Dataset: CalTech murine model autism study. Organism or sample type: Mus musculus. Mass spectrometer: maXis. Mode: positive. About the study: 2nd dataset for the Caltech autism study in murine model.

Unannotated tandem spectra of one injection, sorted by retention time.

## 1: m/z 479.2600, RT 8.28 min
FAINT: 120.0113	153.9961	177.9995	239.2330	243.0302	264.2687	312.2303	359.2425
MODERATE: 122.0258	151.9828	358.2411	360.2530
INTENSE: 241.0296	479.2614

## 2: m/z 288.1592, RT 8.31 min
MODERATE: 86.0966	118.9218	124.9999	135.9200	136.9288	162.9459	185.0709	241.1050	276.8711	286.1577
INTENSE: 184.0725	240.0957	268.1483	277.1568

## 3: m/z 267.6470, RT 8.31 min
MODERATE: 86.0968	112.9893	118.9203	130.9982	162.9466	180.9576	181.0233	198.9643	216.9770	241.1004	242.0793
INTENSE: 124.9984	184.0708	240.1000

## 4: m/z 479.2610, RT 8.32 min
FAINT: 76.0211	85.1010	120.0087	120.9953	242.0313	311.2567
MODERATE: 122.0260	151.9839	195.0256	358.2403	359.2368	360.2523
INTENSE: 241.0289	479.2612

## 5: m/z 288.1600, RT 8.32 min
MODERATE: 86.0928	112.9894	118.9176	175.0837	180.9599	184.8919	214.9637	216.9824	241.1107	268.1460	279.1163
INTENSE: 184.0714	240.0991	277.1547

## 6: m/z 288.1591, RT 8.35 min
INTENSE: 104.1082	125.0667	133.1031	136.9345	175.1007	175.2128	184.0738	211.0986	224.1056	230.0553	251.2054	266.9531	268.1457	277.1494

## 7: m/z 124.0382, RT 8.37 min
FAINT: 80.0497	81.0683	82.0220	99.9499	100.0310	100.9488	113.9618	114.9572	115.9607	116.9730
INTENSE: 124.0385

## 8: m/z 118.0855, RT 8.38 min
FAINT: 76.9324
INTENSE: 118.0858

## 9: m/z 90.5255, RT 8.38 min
MODERATE: 77.9967	82.0646	88.0650
INTENSE: 79.0166	87.0033	88.0029	88.0216

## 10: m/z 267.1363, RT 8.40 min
MODERATE: 98.9827	160.9028	190.9609	192.9530	206.9577	210.9742	223.8818	228.9797	237.1160	256.0434	256.1402
INTENSE: 136.9307	154.9424	172.9564

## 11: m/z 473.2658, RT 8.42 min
MODERATE: 117.0744	120.9662	154.9377	176.9847	184.0708	415.2151	421.2845	423.1832	426.3854	470.4001	471.3273
INTENSE: 313.2726	433.2341	470.3221

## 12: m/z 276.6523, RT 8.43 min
INTENSE: 81.0669	86.0975	104.1081	136.9289	158.0397	174.1144	184.0713	206.9261	239.2327	240.0262	258.0020	268.1501	268.1776	274.0359

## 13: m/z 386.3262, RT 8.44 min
FAINT: 109.1054	137.1312	144.0970	184.0705	228.1390	273.2567	290.2139	327.2533	356.7892	357.1201	384.3135
MODERATE: 85.0255	225.2200
INTENSE: 386.3273

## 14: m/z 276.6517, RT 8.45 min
INTENSE: 104.1045	118.9200	149.0313	158.0415	179.9377	184.0717	187.0289	228.9776	239.2290	240.0966	256.0067	258.0165	274.0146	275.1173

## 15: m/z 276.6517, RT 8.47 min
INTENSE: 77.0036	112.9864	124.9989	167.0445	170.9140	224.0031	226.0119	237.9896	254.0047	256.0072	267.7435	268.1608	274.0322	275.1076

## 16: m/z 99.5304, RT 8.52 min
MODERATE: 79.0019	88.0212	92.9853
INTENSE: 87.0042	88.0038	97.0080

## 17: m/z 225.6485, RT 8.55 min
MODERATE: 122.0992	127.9725	140.0947	143.0758	151.0888	156.0776	162.0071	167.0224	174.0759	181.0680	190.1080	191.2009
INTENSE: 204.1191	211.1286

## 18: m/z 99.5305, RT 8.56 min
MODERATE: 77.9990	79.0173	89.0164	90.9565	92.9473	98.0107
INTENSE: 78.9968	87.0041	88.0042	97.0077

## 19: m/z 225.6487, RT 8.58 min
MODERATE: 81.0681	143.0680	151.0884	154.0602	154.8983	161.9741	185.2054	203.8951	221.1491	224.1292
INTENSE: 98.9761	174.0830	204.1200	211.1287

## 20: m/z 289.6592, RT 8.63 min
MODERATE: 83.0835	104.1052	124.9978	136.9283	145.0172	180.9578	181.0285	241.1007	252.9523	256.0027	274.0349	282.1379	284.0206
INTENSE: 240.1002

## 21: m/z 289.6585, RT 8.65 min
MODERATE: 93.0671	104.1034	109.1003	124.9953	181.0234	196.9314	237.9919	241.1059	258.0164	265.2541
INTENSE: 184.0719	240.0983	256.0029	288.1445

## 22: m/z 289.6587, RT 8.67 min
MODERATE: 180.9584	185.0745	265.2517	272.9739	274.0097	274.0342	284.0244
INTENSE: 86.0967	184.0752	237.9917	240.0985	252.9544	256.0024	288.1432

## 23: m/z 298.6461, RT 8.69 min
INTENSE: 81.0676	162.9421	163.1165	184.0728	219.0981	239.2003	240.1014	249.1045	250.8918	259.8734	265.2555	282.2814	284.2767	290.1611

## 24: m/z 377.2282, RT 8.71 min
FAINT: 106.0734	123.0228	185.0760	198.0900	231.9539	237.1630	246.9886	250.1336	266.1510	302.1019	354.2415	363.0393
INTENSE: 184.0731	377.2276

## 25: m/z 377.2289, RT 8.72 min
MODERATE: 81.0663	137.1259	180.1360	184.0333	254.1781	324.1612	334.9575	338.1944	342.6504	358.8217	360.1886	375.2528
INTENSE: 184.0730	377.2270

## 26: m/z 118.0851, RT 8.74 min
MODERATE: 76.9236	99.0430
INTENSE: 118.0864

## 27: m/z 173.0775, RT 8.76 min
FAINT: 113.0589	142.9487
MODERATE: 88.0495	100.0722	109.1038	130.0573	137.9617	149.9426	149.9709	150.0121	153.9540	155.9775	161.0345
INTENSE: 173.0775

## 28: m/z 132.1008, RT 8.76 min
MODERATE: 88.0033	88.9992	90.9016	97.0069	102.1299	103.9497	110.0257	111.0167	112.0153	113.9620	120.0244	121.0247
INTENSE: 86.0944	132.0997

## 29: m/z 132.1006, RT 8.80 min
MODERATE: 97.0058	98.0184	106.0119	115.9602	121.9647	122.9582	125.9566
INTENSE: 86.0973	111.0204	132.1005

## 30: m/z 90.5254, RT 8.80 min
MODERATE: 82.0222	86.9356
INTENSE: 78.9979	79.0176	87.0041	88.0024	88.0234	89.0021
